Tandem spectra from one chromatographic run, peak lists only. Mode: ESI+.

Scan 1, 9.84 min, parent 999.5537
Peak: 337.106 / 100.0
Peak: 338.096 / 18.2
Peak: 541.117 / 11.5
Peak: 930.230 / 10.3
Peak: 685.425 / 10.1
Peak: 226.951 / 6.8
Peak: 433.077 / 6.2
Peak: 931.224 / 6.2
Peak: 543.121 / 6.0
Peak: 434.079 / 5.7
Peak: 337.180 / 5.6
Peak: 686.430 / 5.3
Peak: 685.345 / 5.2
Peak: 435.070 / 4.8

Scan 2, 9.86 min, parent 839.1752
Peak: 839.178 / 100.0
Peak: 226.953 / 64.5
Peak: 362.929 / 20.6
Peak: 355.071 / 14.1
Peak: 294.945 / 11.4
Peak: 158.970 / 9.9
Peak: 299.058 / 7.2
Peak: 430.894 / 7.1
Peak: 837.166 / 6.5
Peak: 356.064 / 6.4
Peak: 184.077 / 5.8
Peak: 361.025 / 5.8
Peak: 685.430 / 5.4
Peak: 227.973 / 5.2

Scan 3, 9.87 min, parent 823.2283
Peak: 823.236 / 100.0
Peak: 685.443 / 12.0
Peak: 226.952 / 7.6
Peak: 686.445 / 7.1
Peak: 216.925 / 6.3
Peak: 225.055 / 6.0
Peak: 463.224 / 5.8
Peak: 357.070 / 5.2
Peak: 687.442 / 4.9
Peak: 359.029 / 4.8
Peak: 301.053 / 4.7
Peak: 355.076 / 4.7
Peak: 299.064 / 4.5
Peak: 686.353 / 4.4

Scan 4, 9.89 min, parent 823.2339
Peak: 823.238 / 100.0
Peak: 685.432 / 17.3
Peak: 686.434 / 8.6
Peak: 226.948 / 8.0
Peak: 300.063 / 6.5
Peak: 355.059 / 6.5
Peak: 361.031 / 6.3
Peak: 357.072 / 6.1
Peak: 216.925 / 5.9
Peak: 287.010 / 5.7
Peak: 356.061 / 5.2
Peak: 687.431 / 5.1
Peak: 299.041 / 5.1
Peak: 158.965 / 4.4

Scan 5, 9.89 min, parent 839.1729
Peak: 839.174 / 100.0
Peak: 226.955 / 32.7
Peak: 357.070 / 7.8
Peak: 430.913 / 6.5
Peak: 300.056 / 6.3
Peak: 361.014 / 6.3
Peak: 356.070 / 6.2
Peak: 362.930 / 5.9
Peak: 224.068 / 5.2
Peak: 223.070 / 5.2
Peak: 359.028 / 5.2
Peak: 294.932 / 4.8
Peak: 299.065 / 4.4
Peak: 372.098 / 3.7

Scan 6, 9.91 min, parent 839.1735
Peak: 839.174 / 100.0
Peak: 226.948 / 12.2
Peak: 299.061 / 6.8
Peak: 357.063 / 5.4
Peak: 355.066 / 5.4
Peak: 225.043 / 4.5
Peak: 223.066 / 4.5
Peak: 300.067 / 4.3
Peak: 361.023 / 3.8
Peak: 356.073 / 3.7
Peak: 373.078 / 3.4
Peak: 359.025 / 3.1
Peak: 158.967 / 2.8
Peak: 285.014 / 2.7

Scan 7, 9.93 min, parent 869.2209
Peak: 869.222 / 100.0
Peak: 226.952 / 16.3
Peak: 357.067 / 9.1
Peak: 299.063 / 7.5
Peak: 237.075 / 6.6
Peak: 359.030 / 6.0
Peak: 223.069 / 5.6
Peak: 301.067 / 5.6
Peak: 356.068 / 5.6
Peak: 294.936 / 4.3
Peak: 355.062 / 4.3
Peak: 360.027 / 4.0
Peak: 336.925 / 3.8
Peak: 200.951 / 3.7

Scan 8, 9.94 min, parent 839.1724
Peak: 839.171 / 100.0
Peak: 226.952 / 6.8
Peak: 355.067 / 5.4
Peak: 356.070 / 5.1
Peak: 299.058 / 4.3
Peak: 357.064 / 3.8
Peak: 225.046 / 3.1
Peak: 223.061 / 2.7
Peak: 300.061 / 2.4
Peak: 301.060 / 2.1
Peak: 359.024 / 2.0
Peak: 373.080 / 1.8
Peak: 285.013 / 1.7
Peak: 358.071 / 1.7

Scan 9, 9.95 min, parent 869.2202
Peak: 869.224 / 100.0
Peak: 226.952 / 31.0
Peak: 355.061 / 7.4
Peak: 299.064 / 7.2
Peak: 237.085 / 6.8
Peak: 158.968 / 6.6
Peak: 359.025 / 5.6
Peak: 355.036 / 5.2
Peak: 357.075 / 5.2
Peak: 362.931 / 4.6
Peak: 239.075 / 4.6
Peak: 238.068 / 4.4
Peak: 294.935 / 4.2
Peak: 146.985 / 3.6

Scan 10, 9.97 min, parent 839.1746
Peak: 839.173 / 100.0
Peak: 355.064 / 3.5
Peak: 357.066 / 3.5
Peak: 356.069 / 3.2
Peak: 226.951 / 2.9
Peak: 223.065 / 2.6
Peak: 299.057 / 2.4
Peak: 300.067 / 2.0
Peak: 301.057 / 1.8
Peak: 359.030 / 1.5
Peak: 358.063 / 1.4
Peak: 225.058 / 1.3
Peak: 224.068 / 1.3
Peak: 361.019 / 1.3

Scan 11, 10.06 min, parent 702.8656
Peak: 226.952 / 100.0
Peak: 158.968 / 23.3
Peak: 226.910 / 13.3
Peak: 294.943 / 13.0
Peak: 362.925 / 8.4
Peak: 134.993 / 6.9
Peak: 227.954 / 6.4
Peak: 362.997 / 5.2
Peak: 216.918 / 4.6
Peak: 104.118 / 4.4
Peak: 207.973 / 4.2
Peak: 431.009 / 4.2
Peak: 324.855 / 4.0

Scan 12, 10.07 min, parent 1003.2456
Peak: 1003.246 / 100.0
Peak: 355.068 / 7.8
Peak: 359.026 / 5.0
Peak: 371.102 / 4.6
Peak: 356.064 / 3.8
Peak: 357.066 / 3.4
Peak: 299.059 / 3.4
Peak: 373.094 / 3.3
Peak: 372.102 / 3.0
Peak: 429.093 / 2.6
Peak: 431.090 / 2.6
Peak: 430.091 / 2.2
Peak: 300.062 / 1.8
Peak: 361.028 / 1.6

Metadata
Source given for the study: animalia
Acquired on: maXis
Preparation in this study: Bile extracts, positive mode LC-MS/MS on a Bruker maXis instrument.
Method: positive mode LC-MS/MS, maXis
Material: bile
Title: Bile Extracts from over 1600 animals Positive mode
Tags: Bile Acids, Animals, Bile Salts
